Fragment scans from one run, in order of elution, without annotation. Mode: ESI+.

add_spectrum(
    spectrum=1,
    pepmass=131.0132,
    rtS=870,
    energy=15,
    peakList={81.9143: 100, 114.0045: 41}
)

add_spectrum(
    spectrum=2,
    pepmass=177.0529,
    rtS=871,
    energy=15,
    peakList={62.9904: 66, 78.8981: 14, 78.9850: 52, 82.9934: 9, 87.9904: 17, 89.0051: 26, 101.0017: 27, 101.0054: 8, 103.0205: 32, 104.9979: 22, 107.0118: 8, 113.0032: 48, 116.9974: 22, 118.9935: 8, 127.0175: 9, 131.0497: 11, 133.0293: 13, 135.0073: 23, 141.0342: 20, 150.0680: 9, 159.0440: 100, 160.0440: 27}
)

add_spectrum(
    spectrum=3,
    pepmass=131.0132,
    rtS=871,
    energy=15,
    peakList={62.9906: 83, 86.9901: 100}
)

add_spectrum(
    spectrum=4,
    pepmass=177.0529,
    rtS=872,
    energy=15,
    peakList={58.9963: 8, 78.9846: 68, 79.0543: 7, 85.0080: 13, 86.9900: 11, 87.0254: 9, 101.0046: 14, 103.0184: 11, 104.9999: 14, 107.0165: 18, 111.0250: 9, 115.0202: 10, 116.9976: 33, 118.0014: 6, 121.0271: 6, 129.0316: 6, 129.0380: 10, 131.0146: 17, 135.0093: 34, 141.0310: 7, 159.0441: 100, 160.0450: 17}
)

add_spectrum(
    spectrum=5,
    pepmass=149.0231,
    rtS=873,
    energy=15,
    peakList={62.9920: 90, 79.9824: 60, 93.0014: 38, 121.0286: 40, 147.1577: 100, 149.0233: 77}
)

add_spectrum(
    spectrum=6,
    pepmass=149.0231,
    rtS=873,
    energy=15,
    peakList={62.9912: 80, 89.0033: 100, 132.0119: 98, 132.9935: 69}
)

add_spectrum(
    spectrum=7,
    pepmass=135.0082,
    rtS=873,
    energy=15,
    peakList={51.0003: 29, 55.9979: 49, 58.9484: 100, 62.9920: 65, 78.9844: 35, 80.9827: 60, 91.9805: 75, 91.9927: 26, 99.1081: 47, 105.0629: 31}
)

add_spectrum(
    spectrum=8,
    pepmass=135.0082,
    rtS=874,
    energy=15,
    peakList={78.9847: 100, 102.0170: 85, 108.0863: 27, 135.0085: 83}
)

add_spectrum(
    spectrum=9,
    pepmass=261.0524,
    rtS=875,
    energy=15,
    peakList={78.9829: 41, 122.9549: 100, 132.9903: 34, 134.9523: 23, 136.9713: 27, 139.0172: 25, 139.9456: 44, 146.9573: 47, 147.9505: 25, 148.9868: 23, 156.9580: 25, 164.9621: 78, 172.9691: 30, 177.9614: 36, 182.9937: 63, 183.9911: 23, 192.0038: 23, 199.9770: 23, 227.0838: 36, 245.0919: 23, 246.1815: 25}
)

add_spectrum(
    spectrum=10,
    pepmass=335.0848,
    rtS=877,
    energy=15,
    peakList={78.9844: 26, 122.9538: 24, 131.0124: 8, 138.9487: 100, 139.9502: 14, 140.9431: 11, 140.9637: 14, 156.9595: 22, 159.0448: 16, 162.9851: 20, 164.9644: 21, 178.9764: 12, 190.9792: 29, 191.9773: 9, 194.9713: 14, 200.9996: 20, 202.9784: 17, 219.0071: 42, 220.0125: 18, 261.0469: 14, 261.0538: 46, 262.0538: 13}
)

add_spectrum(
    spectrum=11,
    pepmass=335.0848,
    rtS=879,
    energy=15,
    peakList={78.9851: 12, 79.0536: 17, 122.9545: 29, 131.0145: 10, 138.9484: 100, 139.9466: 21, 140.9464: 16, 140.9622: 16, 156.9583: 51, 159.0436: 45, 162.9850: 32, 164.9617: 15, 164.9662: 12, 176.9999: 11, 190.9796: 11, 194.9721: 15, 201.0005: 11, 202.9769: 18, 219.0083: 49, 220.9864: 14, 261.0521: 60, 262.0549: 12}
)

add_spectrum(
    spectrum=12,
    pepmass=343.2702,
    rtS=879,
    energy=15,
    peakList={87.0901: 50, 97.0750: 49, 113.1049: 100, 130.1371: 64, 131.1178: 52, 138.9751: 47, 151.1059: 80, 154.1357: 47, 156.1460: 47, 157.1317: 87, 178.1669: 86, 214.9972: 48, 235.1617: 76, 238.1002: 83, 255.1631: 72, 277.0098: 57, 281.1470: 64, 305.7621: 49, 306.2275: 59, 315.1288: 46, 328.1581: 98, 330.3685: 46}
)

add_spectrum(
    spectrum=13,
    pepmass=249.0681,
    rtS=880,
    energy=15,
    peakList={77.0044: 77, 78.9828: 56, 122.9523: 81, 132.0699: 81, 141.0615: 55, 155.0973: 45, 156.9564: 100, 203.0127: 77, 213.9186: 48, 249.0703: 87}
)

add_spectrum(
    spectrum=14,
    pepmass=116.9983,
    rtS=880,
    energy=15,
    peakList={65.2185: 100, 65.9113: 59}
)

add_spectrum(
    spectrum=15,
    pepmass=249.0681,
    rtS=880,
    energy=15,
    peakList={113.1056: 94, 138.0897: 76, 140.9655: 99, 156.9587: 61, 214.9985: 65, 219.1127: 45, 238.1551: 55, 240.0916: 77, 249.0706: 100}
)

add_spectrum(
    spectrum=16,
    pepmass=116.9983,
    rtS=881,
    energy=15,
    peakList={78.9847: 41, 116.9991: 100}
)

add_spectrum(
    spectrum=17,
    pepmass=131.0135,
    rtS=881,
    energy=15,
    peakList={78.9841: 100, 84.8226: 86, 116.8337: 62}
)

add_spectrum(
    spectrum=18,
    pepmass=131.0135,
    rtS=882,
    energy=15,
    peakList={101.0046: 100, 105.0001: 58, 113.0032: 58}
)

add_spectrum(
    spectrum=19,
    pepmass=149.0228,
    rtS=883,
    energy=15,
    peakList={110.0817: 100, 119.0157: 30, 119.1269: 64, 121.9197: 46, 136.9512: 30, 137.8935: 54, 139.8312: 35, 149.0256: 39}
)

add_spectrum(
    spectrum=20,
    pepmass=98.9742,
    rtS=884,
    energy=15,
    peakList={53.8184: 53, 60.4333: 100}
)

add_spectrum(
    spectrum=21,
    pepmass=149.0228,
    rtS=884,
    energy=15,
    peakList={113.1009: 63, 149.0203: 100}
)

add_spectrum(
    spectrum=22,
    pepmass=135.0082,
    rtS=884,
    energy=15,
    peakList={64.9866: 66, 67.0357: 66, 69.9512: 40, 71.0847: 100, 78.9845: 42, 89.0057: 47, 95.9246: 77, 97.8802: 76, 135.0071: 53}
)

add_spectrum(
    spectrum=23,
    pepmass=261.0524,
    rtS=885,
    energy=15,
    peakList={81.0688: 32, 106.9402: 15, 113.1077: 17, 134.0869: 19, 138.9505: 69, 140.8500: 14, 140.9455: 37, 146.8539: 64, 146.9536: 19, 150.9958: 32, 151.9480: 27, 157.9574: 18, 163.9870: 31, 165.9573: 25, 174.9840: 24, 176.9576: 14, 177.0778: 28, 188.9989: 36, 190.9761: 53, 191.9782: 21, 200.9968: 100, 202.0816: 13}
)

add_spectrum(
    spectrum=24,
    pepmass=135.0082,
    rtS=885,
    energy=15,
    peakList={62.9920: 69, 77.0030: 71, 78.9827: 76, 104.9978: 62, 135.0072: 100}
)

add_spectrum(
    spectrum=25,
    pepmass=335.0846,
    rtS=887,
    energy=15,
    peakList={78.9851: 12, 120.9392: 13, 122.9546: 27, 138.9490: 100, 140.9426: 9, 140.9640: 24, 141.0332: 10, 156.9592: 33, 159.0426: 16, 162.9832: 22, 164.9619: 30, 190.9754: 20, 200.9969: 11, 202.9753: 9, 205.0292: 13, 219.0072: 54, 219.0126: 17, 220.0071: 10, 220.9863: 11, 261.0455: 9, 261.0547: 34, 262.0493: 12}
)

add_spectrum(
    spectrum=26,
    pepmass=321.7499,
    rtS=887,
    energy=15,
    peakList={78.9858: 83, 97.0764: 58, 98.0795: 59, 113.1059: 75, 113.1094: 69, 126.1108: 43, 134.0258: 100, 139.0837: 43, 141.1289: 60, 156.1458: 56, 156.9585: 49, 183.1575: 46, 187.1427: 46, 202.0822: 88, 240.2169: 62, 265.0270: 49, 277.1156: 83, 281.1476: 93, 288.1665: 48, 302.8825: 46, 307.1501: 51, 308.1498: 53}
)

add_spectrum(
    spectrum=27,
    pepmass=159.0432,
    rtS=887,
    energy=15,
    peakList={62.9902: 14, 70.0629: 19, 78.9831: 32, 78.9862: 33, 85.0119: 12, 87.0246: 19, 88.9877: 19, 89.0040: 23, 103.0186: 19, 111.0264: 20, 113.0031: 34, 115.0227: 14, 116.9978: 100, 129.0334: 25, 131.0138: 96, 141.0352: 98, 159.0416: 42, 159.0469: 21}
)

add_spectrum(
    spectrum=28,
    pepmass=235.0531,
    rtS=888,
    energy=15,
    peakList={78.9836: 14, 79.0528: 5, 84.0795: 5, 100.0719: 4, 120.9373: 3, 122.9523: 4, 137.9740: 4, 138.9497: 100, 139.9485: 16, 140.9651: 3, 149.9696: 4, 156.9524: 5, 156.9588: 15, 166.9426: 8, 170.9911: 6, 174.9637: 5, 174.9816: 11, 175.9635: 4, 180.9959: 7, 194.9733: 15, 202.0799: 14, 219.0043: 7}
)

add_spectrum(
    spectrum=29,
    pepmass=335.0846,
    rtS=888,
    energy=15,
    peakList={79.0535: 12, 104.9455: 9, 122.9542: 46, 138.9489: 100, 140.9471: 8, 140.9642: 11, 156.9579: 30, 158.9721: 7, 159.0426: 24, 162.9832: 20, 164.9635: 25, 180.9951: 7, 188.9990: 15, 190.9787: 22, 194.9738: 19, 200.9969: 25, 205.0317: 8, 218.9980: 8, 219.0046: 14, 219.0099: 24, 261.0512: 33, 321.1349: 10}
)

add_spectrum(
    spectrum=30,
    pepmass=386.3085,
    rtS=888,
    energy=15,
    peakList={111.0906: 34, 113.1061: 64, 120.0814: 29, 123.9548: 40, 153.1113: 42, 158.9810: 45, 183.1584: 55, 194.9749: 55, 202.0870: 33, 211.1424: 31, 216.2059: 32, 236.1156: 48, 255.1325: 34, 261.0470: 30, 264.2375: 29, 312.1417: 48, 316.2972: 100, 325.1898: 34, 334.7739: 43, 360.2945: 47, 367.2238: 29, 370.1794: 47}
)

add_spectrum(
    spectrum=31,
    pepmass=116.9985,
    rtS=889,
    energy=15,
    peakList={69.0487: 56, 72.9347: 100, 74.9935: 59, 112.9776: 96}
)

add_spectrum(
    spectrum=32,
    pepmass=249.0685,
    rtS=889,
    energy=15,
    peakList={92.9977: 28, 109.0723: 30, 120.9359: 30, 128.1344: 62, 130.8976: 43, 133.0285: 38, 150.9855: 36, 152.9653: 55, 172.9567: 100, 231.0840: 40, 234.1617: 47, 242.9395: 26, 249.0690: 28}
)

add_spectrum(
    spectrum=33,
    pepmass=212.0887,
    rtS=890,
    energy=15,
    peakList={78.0700: 17, 78.9834: 82, 82.9179: 100, 104.0147: 15, 104.9463: 15, 113.1046: 35, 116.9968: 12, 120.9347: 21, 123.9508: 21, 125.1065: 37, 142.0340: 25, 143.1169: 13, 152.1098: 17, 152.9634: 20, 156.1438: 26, 156.9592: 56, 171.9715: 12, 194.9749: 18}
)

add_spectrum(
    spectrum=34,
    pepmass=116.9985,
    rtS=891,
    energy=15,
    peakList={58.8760: 59, 60.3657: 57, 69.1658: 100, 77.0063: 60}
)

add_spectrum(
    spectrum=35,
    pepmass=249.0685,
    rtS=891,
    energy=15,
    peakList={119.8759: 31, 126.9455: 100, 133.9731: 49, 140.9642: 44, 158.9783: 29, 170.9731: 34, 249.0671: 63}
)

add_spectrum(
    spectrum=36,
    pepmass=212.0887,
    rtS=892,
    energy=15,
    peakList={68.0506: 35, 79.9828: 40, 80.9894: 32, 112.1013: 57, 122.9548: 100, 124.9536: 92, 127.0155: 42, 147.0447: 60, 155.0593: 49, 159.0426: 49, 176.0669: 40, 176.0741: 68, 179.0746: 83, 194.1191: 72}
)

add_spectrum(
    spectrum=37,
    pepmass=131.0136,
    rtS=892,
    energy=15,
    peakList={62.9885: 61, 72.3775: 100, 103.7228: 63, 115.0002: 80, 124.8206: 54, 127.7856: 59}
)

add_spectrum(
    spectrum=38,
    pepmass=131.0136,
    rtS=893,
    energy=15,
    peakList={78.9842: 88, 131.0146: 100}
)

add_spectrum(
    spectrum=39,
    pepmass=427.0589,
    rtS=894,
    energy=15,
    peakList={87.0914: 21, 97.0750: 15, 113.1031: 15, 132.9002: 13, 134.0243: 15, 158.9775: 21, 172.1398: 13, 202.9599: 12, 215.0024: 12, 218.9377: 21, 260.9793: 44, 274.9621: 22, 281.1417: 22, 281.7667: 18, 298.1701: 18, 324.1831: 20, 368.2236: 13, 373.0334: 22, 375.0674: 27, 391.0408: 100, 392.0423: 21, 394.0681: 12}
)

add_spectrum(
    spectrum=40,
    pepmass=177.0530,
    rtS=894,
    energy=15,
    peakList={58.9682: 14, 78.9842: 68, 80.9804: 11, 86.9880: 8, 87.0275: 19, 95.9332: 12, 98.9738: 7, 103.0208: 25, 113.0038: 23, 115.0183: 19, 116.9987: 36, 117.9963: 13, 119.0120: 10, 131.0151: 18, 133.0210: 8, 134.0313: 12, 141.0330: 18, 143.9603: 8, 155.9351: 14, 159.0439: 100, 160.0431: 16, 162.1742: 18}
)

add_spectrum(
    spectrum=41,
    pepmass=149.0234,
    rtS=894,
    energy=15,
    peakList={70.0284: 59, 77.0051: 100, 113.0028: 52, 115.8700: 33, 136.0589: 33, 147.1600: 30}
)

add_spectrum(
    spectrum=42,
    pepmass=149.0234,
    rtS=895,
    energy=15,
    peakList={65.2113: 39, 83.6372: 58, 119.0106: 100, 136.1293: 52, 149.0251: 45}
)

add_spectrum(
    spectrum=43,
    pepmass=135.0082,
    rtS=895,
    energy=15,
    peakList={50.0488: 25, 54.9501: 25, 58.9252: 27, 91.0851: 49, 95.0078: 27, 97.0581: 40, 121.1564: 62, 128.9888: 47, 129.9497: 100}
)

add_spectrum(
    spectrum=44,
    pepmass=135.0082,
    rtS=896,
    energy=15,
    peakList={65.3871: 57, 73.0281: 36, 78.9840: 100}
)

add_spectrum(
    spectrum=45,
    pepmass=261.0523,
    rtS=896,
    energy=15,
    peakList={76.8818: 37, 78.9847: 43, 86.9890: 18, 98.0582: 54, 103.0175: 18, 104.9441: 27, 122.9548: 55, 125.0929: 36, 130.9376: 71, 138.9500: 100, 140.9635: 63, 144.9427: 21, 146.9525: 21, 146.9885: 46, 147.9439: 36, 163.9721: 28, 164.9608: 28, 176.9997: 26, 177.9992: 24, 200.9984: 18, 243.0331: 30}
)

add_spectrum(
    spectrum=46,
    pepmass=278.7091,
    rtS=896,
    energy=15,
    peakList={111.0909: 44, 113.1024: 32, 113.1089: 39, 114.1095: 40, 125.9400: 69, 133.0185: 28, 138.9478: 100, 140.9448: 40, 143.1155: 54, 156.1455: 40, 160.9369: 25, 161.1290: 60, 164.9632: 27, 176.9614: 35, 178.9788: 23, 192.1236: 28, 202.0841: 63, 203.0876: 44, 216.0357: 23, 238.1062: 43, 261.1201: 24, 264.1193: 72}
)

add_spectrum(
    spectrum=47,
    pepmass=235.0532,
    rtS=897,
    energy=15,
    peakList={78.9855: 12, 79.0539: 9, 86.9900: 9, 87.0271: 8, 122.9546: 9, 138.9484: 100, 139.1195: 12, 139.1448: 6, 139.9501: 10, 151.1203: 7, 156.9586: 16, 157.0130: 6, 162.9825: 10, 162.9878: 8, 164.9630: 37, 172.0731: 7, 173.9706: 8, 177.9686: 7, 194.9739: 14, 202.9032: 9, 217.8586: 12, 219.1143: 7}
)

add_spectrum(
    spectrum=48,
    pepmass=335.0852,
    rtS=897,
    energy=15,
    peakList={78.9834: 9, 81.0693: 9, 104.9455: 9, 116.9979: 10, 122.9543: 20, 138.9493: 100, 140.9644: 18, 143.9780: 8, 146.9534: 12, 148.9671: 11, 156.9568: 20, 159.0431: 21, 162.9840: 26, 164.9612: 25, 190.9786: 25, 194.9733: 13, 200.9980: 19, 202.9766: 18, 219.0074: 37, 220.0101: 12, 261.0512: 47, 262.0567: 15}
)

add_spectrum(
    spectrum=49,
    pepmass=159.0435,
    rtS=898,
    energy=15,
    peakList={61.0121: 48, 62.9909: 22, 64.9867: 76, 78.9828: 43, 79.0547: 21, 85.0080: 31, 86.9911: 21, 87.0245: 30, 88.0294: 22, 101.0005: 33, 103.0186: 60, 104.0234: 48, 111.0256: 78, 113.0033: 77, 115.0192: 52, 116.9995: 100, 117.1529: 66, 129.0359: 27, 131.0159: 24, 142.0315: 25, 143.0295: 21, 159.0408: 66}
)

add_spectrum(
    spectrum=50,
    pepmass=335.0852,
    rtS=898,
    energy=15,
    peakList={79.0537: 10, 81.0701: 12, 104.9442: 11, 122.9553: 18, 138.9487: 100, 156.9582: 24, 159.0433: 22, 162.9825: 14, 164.9612: 16, 172.9668: 8, 176.9994: 7, 189.9987: 8, 190.9792: 25, 194.9711: 8, 200.9993: 15, 202.9743: 10, 206.9731: 7, 219.0070: 27, 261.0494: 28, 261.0545: 11, 262.0517: 10, 263.0484: 6}
)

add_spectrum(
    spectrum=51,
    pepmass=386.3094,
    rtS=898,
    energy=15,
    peakList={111.0895: 100, 113.1066: 79, 130.1333: 65, 136.0867: 54, 152.1163: 56, 156.1443: 86, 156.9548: 58, 164.1171: 56, 173.1731: 60, 174.1725: 93, 185.9466: 68, 203.9070: 56, 216.2124: 79, 219.0076: 60, 220.0089: 56, 227.1221: 60, 238.1052: 98, 240.1019: 61, 281.1429: 58, 334.1676: 70, 336.0881: 75, 371.3514: 81}
)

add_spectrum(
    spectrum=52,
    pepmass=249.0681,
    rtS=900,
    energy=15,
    peakList={51.0344: 52, 63.0573: 57, 83.0996: 16, 118.0641: 33, 124.9659: 15, 135.0396: 19, 139.9615: 14, 140.9558: 19, 143.9884: 15, 148.0096: 19, 159.9780: 15, 161.0428: 19, 167.0249: 33, 172.0504: 22, 183.1638: 100, 195.0421: 42, 198.1463: 24, 214.8457: 37, 221.8718: 44, 224.2590: 29, 249.0642: 37, 249.0708: 21}
)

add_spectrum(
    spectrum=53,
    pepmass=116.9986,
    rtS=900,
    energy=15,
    peakList={77.3633: 100, 84.0556: 41, 97.3224: 47}
)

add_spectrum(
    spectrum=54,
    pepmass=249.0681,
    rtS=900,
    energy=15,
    peakList={122.0791: 64, 127.1262: 49, 128.0126: 38, 135.1672: 49, 136.0726: 100, 140.9630: 61, 156.9610: 38, 185.1014: 44, 230.0953: 44, 231.0518: 79, 249.0690: 49}
)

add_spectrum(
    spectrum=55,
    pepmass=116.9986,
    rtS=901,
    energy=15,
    peakList={116.9978: 100}
)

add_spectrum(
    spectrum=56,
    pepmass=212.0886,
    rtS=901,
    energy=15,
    peakList={78.9847: 82, 87.0889: 21, 91.9028: 23, 106.9420: 25, 115.0183: 34, 119.0006: 44, 122.9548: 36, 134.9759: 27, 140.9655: 100, 176.0697: 53, 178.0663: 21}
)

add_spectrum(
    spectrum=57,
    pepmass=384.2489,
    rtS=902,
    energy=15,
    peakList={55.0788: 54, 70.0654: 54, 92.0538: 45, 113.1035: 65, 139.1449: 52, 156.1516: 39, 178.0403: 68, 184.9352: 61, 199.9107: 53, 212.0906: 44, 216.9221: 83, 238.0981: 54, 240.1089: 43, 260.8334: 75, 281.1392: 55, 281.7735: 43, 314.9012: 92, 323.8000: 42, 338.0703: 77, 344.7063: 50, 352.3875: 57, 384.2453: 100}
)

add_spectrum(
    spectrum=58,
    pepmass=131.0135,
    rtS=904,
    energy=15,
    peakList={56.5197: 33, 60.1122: 81, 64.3556: 56, 104.1178: 100}
)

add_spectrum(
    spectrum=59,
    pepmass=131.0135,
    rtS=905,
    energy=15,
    peakList={62.9903: 100}
)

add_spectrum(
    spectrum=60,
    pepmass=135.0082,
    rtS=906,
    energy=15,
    peakList={60.3710: 49, 60.9550: 79, 66.3662: 59, 67.8775: 54, 72.6318: 100, 74.8373: 59, 75.6850: 92, 79.3127: 69, 86.5565: 87, 91.3611: 49, 98.7536: 51, 104.9962: 41, 106.6196: 67, 107.0133: 38, 111.5508: 56, 113.2822: 77}
)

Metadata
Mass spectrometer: Waters SYNAPT G2-S
